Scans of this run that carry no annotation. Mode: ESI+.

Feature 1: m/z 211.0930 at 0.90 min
Product m/z, Abund
196.1040, 472
195.1231, 436
193.1202, 400
193.0787, 381
192.1197, 400
152.0283, 254
151.9865, 454
149.0610, 999
137.0641, 418
133.0648, 400
125.9895, 363
105.0170, 690
99.0413, 345

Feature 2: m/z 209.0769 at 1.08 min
Product m/z, Abund
209.0782, 999
193.0015, 85
192.0868, 109
191.0725, 61
188.0810, 94
185.0480, 85
172.9088, 106
165.1266, 67
162.9661, 42
149.0962, 73
149.0641, 73
134.0109, 82
133.0972, 79
87.0770, 100

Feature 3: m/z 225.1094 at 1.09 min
Product m/z, Abund
225.1102, 999
215.0767, 116
209.0735, 132
207.0856, 186
207.0598, 124
206.9767, 170
206.0734, 232
188.9696, 217
141.9591, 302
139.0321, 186
95.0784, 240

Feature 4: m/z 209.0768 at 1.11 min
Product m/z, Abund
209.0769, 999
198.0528, 129
193.0789, 164
190.9760, 190
181.0120, 181
165.0855, 121
163.0271, 215
162.9660, 207
131.0488, 233
125.9874, 241

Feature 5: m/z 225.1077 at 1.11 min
Product m/z, Abund
209.1512, 852
206.0851, 999
200.9698, 558
200.1857, 176
186.9927, 441
173.1340, 735
149.0912, 529
105.0335, 500

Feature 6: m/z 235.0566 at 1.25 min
Product m/z, Abund
235.0560, 999
224.0557, 170
222.1371, 135
219.0490, 163
218.9548, 184
211.9570, 191
208.9236, 92
187.0362, 227
171.1377, 120
170.9970, 135
166.0823, 255
125.0925, 170
81.0327, 156

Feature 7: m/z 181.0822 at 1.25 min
Product m/z, Abund
181.0829, 999
177.9759, 452
163.0321, 198
162.9965, 157
162.0115, 144
159.9689, 459
158.9739, 233
157.9636, 205
148.9745, 116
146.9373, 164
141.9590, 130
125.0324, 185
123.9680, 233
123.0309, 130
123.0266, 212
113.9632, 198
97.9681, 116
95.0492, 198

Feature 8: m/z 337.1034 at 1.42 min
Product m/z, Abund
319.0583, 999
311.0099, 635
310.8976, 575
300.8979, 817
281.9473, 938
223.1086, 545
207.0910, 999
206.0963, 575
183.0970, 968
178.0500, 424
87.0398, 878

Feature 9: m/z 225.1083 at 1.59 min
Product m/z, Abund
225.1087, 999
223.0941, 125
209.0793, 196
207.1315, 330
207.0541, 223
206.0723, 170
203.9423, 232
189.0874, 330
188.9614, 196
184.9651, 277
183.0973, 143
177.9838, 187
174.9890, 214
165.0549, 214
141.9591, 285
127.1143, 232
122.9922, 277
95.0493, 214

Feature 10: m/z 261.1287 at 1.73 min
Product m/z, Abund
261.1306, 999
234.9431, 150
231.0885, 281
216.9674, 144
210.0911, 150
208.8748, 181
207.1314, 162
193.8878, 244
117.0646, 131
113.0573, 200

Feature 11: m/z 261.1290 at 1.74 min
Product m/z, Abund
261.1307, 999
247.0394, 39
245.0717, 81
245.0090, 91
240.7570, 53
235.0560, 88
227.0016, 109
217.1023, 74
206.0950, 77
205.0814, 81
201.0403, 120
194.9151, 74
165.1418, 95

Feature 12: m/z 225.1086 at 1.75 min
Product m/z, Abund
225.1109, 999
207.0625, 137
193.1868, 121
191.0696, 258
187.9989, 177
166.9612, 129
159.9598, 201
130.0476, 161
127.1066, 306
127.0760, 153
115.0714, 242
105.0314, 113
99.0433, 210

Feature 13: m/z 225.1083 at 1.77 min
Product m/z, Abund
225.1112, 999
223.1265, 124
207.1369, 165
202.9507, 110
197.0953, 41
183.0970, 76
182.0476, 207
167.0564, 158
159.9647, 207
159.1170, 186
158.9814, 103
151.0354, 62
143.9639, 152

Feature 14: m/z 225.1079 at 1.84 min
Product m/z, Abund
225.1101, 999
219.0257, 138
208.9957, 203
207.9864, 203
207.1658, 244
203.0928, 211
182.9895, 195
168.1084, 154
159.9599, 130
138.0967, 211
105.0355, 211

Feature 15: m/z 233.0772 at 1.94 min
Product m/z, Abund
233.0775, 999
227.9601, 164
216.9413, 133
216.1295, 172
215.0652, 281
213.9218, 172
209.0305, 203
205.0418, 180
196.1100, 47
183.0354, 148
168.9255, 234
141.0945, 164
136.9875, 242

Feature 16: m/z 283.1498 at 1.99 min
Product m/z, Abund
283.1522, 999
276.0595, 102
267.1165, 139
263.9042, 241
259.0415, 117
247.0830, 197
241.1061, 219
236.0706, 109
223.0902, 197
182.0529, 211
163.1057, 190

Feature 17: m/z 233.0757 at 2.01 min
Product m/z, Abund
233.0746, 999
223.0224, 218
213.9258, 218
198.9252, 54
193.9320, 390
193.0400, 200
155.0015, 200
153.0810, 209
151.0452, 227
149.0959, 291
132.9339, 145
131.0851, 272

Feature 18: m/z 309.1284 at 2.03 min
Product m/z, Abund
309.1311, 999
302.8325, 25
287.9245, 105
275.0813, 125
266.9997, 109
230.8858, 71
225.0436, 59
181.0844, 50
145.0149, 138
139.0391, 105
127.0626, 79

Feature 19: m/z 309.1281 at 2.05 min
Product m/z, Abund
309.1317, 999
286.9893, 284
274.0881, 104
241.1436, 115
236.0863, 169
233.1062, 82
175.1313, 98
163.0475, 207
149.0597, 164

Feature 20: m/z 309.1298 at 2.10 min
Product m/z, Abund
309.1308, 999
307.1099, 193
303.0818, 174
301.1054, 213
293.1632, 219
292.1808, 239
289.1319, 206
287.1003, 135
275.0778, 155
264.9177, 161
261.0283, 142
253.0476, 206
192.8796, 155
185.0912, 155
147.0821, 226
135.0432, 174
119.0814, 168
87.0324, 148

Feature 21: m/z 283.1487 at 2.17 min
Product m/z, Abund
283.1506, 999
267.1718, 212
266.0629, 172
265.1425, 225
257.0771, 199
256.0531, 258
246.1384, 172
245.0773, 172
211.0358, 212
210.1023, 218
210.0648, 159
178.0393, 304
177.0126, 205
139.0670, 199
137.0618, 185
124.0389, 218
109.0904, 218
102.0505, 258

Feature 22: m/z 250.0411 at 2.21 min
Product m/z, Abund
239.0511, 526
237.0692, 421
232.0793, 596
229.0705, 456
227.0524, 473
222.0361, 456
221.0751, 456
220.0523, 683
203.0415, 456
193.0428, 403
185.0844, 456
183.0512, 561
181.0511, 999
155.1057, 491
151.9718, 491
141.0895, 456
128.0747, 456
101.0972, 543

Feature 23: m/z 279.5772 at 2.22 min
Product m/z, Abund
277.0717, 289
271.0105, 266
268.1735, 340
268.0695, 999
268.0288, 244
259.0692, 466
259.0448, 244
255.9960, 289
241.0413, 229
227.1666, 229
223.0939, 237
211.0562, 252
202.0468, 289
171.0595, 311
171.0126, 266
170.0565, 333
110.9727, 222
99.0413, 222

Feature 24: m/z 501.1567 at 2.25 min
Product m/z, Abund
501.1570, 999
485.8681, 123
432.9853, 132
427.2362, 136
424.0684, 127
401.1183, 141
369.1253, 123
333.1333, 123
327.1665, 123
317.0842, 141
297.1273, 132
283.1578, 200
241.1001, 127
205.0443, 127
203.0757, 123
184.0766, 136
147.0097, 191
137.0572, 127

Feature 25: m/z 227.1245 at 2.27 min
Product m/z, Abund
227.1233, 999
218.0806, 198
216.0152, 213
210.1576, 228
206.0523, 220
204.9446, 220
196.0596, 287
191.0917, 235
186.9329, 228
178.0608, 184
169.1169, 213
168.0877, 235
167.0643, 176
155.0662, 191
151.1116, 198
123.0850, 235
109.0823, 198
105.0294, 301

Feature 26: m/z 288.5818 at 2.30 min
Product m/z, Abund
277.0797, 507
269.0764, 340
268.1494, 275
268.0678, 919
268.0287, 246
259.0585, 405
255.0283, 217
248.0701, 224
244.0311, 311
243.0179, 224
232.0618, 253
225.0494, 304
214.0525, 246
209.1107, 217
186.0869, 232
185.0818, 507
113.0576, 999
105.0354, 217

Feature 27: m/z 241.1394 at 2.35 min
Product m/z, Abund
241.1412, 999
225.1186, 154
223.1166, 136
223.1058, 158
213.0751, 132
200.9842, 158
196.0626, 114
191.0176, 128
181.0873, 123
172.0772, 154
165.0899, 119
161.1359, 150
151.0823, 154
143.1052, 114
124.9525, 141
109.0305, 136
93.0678, 123
84.0817, 123

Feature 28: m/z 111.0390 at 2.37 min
Product m/z, Abund
111.0420, 575
99.0136, 275
97.0281, 999
88.0236, 724
79.0178, 899

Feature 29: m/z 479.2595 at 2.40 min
Product m/z, Abund
439.1236, 173
409.1997, 206
352.1383, 246
323.1268, 300
300.0111, 173
281.1356, 366
279.9748, 173
267.9051, 220
267.1508, 273
261.1455, 166
255.0317, 166
251.1225, 999
233.0849, 180
207.0970, 233
193.1232, 280
177.0564, 313
149.0986, 233
94.9095, 226

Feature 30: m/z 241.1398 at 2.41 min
Product m/z, Abund
241.1399, 999
225.1497, 124
217.0142, 80
207.1337, 84
198.0611, 94
193.1258, 97
192.0784, 101
189.0543, 94
182.0960, 94
181.1164, 97
177.0921, 77
153.0860, 97
152.8200, 111
141.0871, 101
139.0737, 90
135.0779, 80
113.0572, 90
111.0419, 111

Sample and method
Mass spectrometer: maXis
Run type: blank
Method: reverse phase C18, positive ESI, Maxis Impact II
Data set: Lululemon clothes study
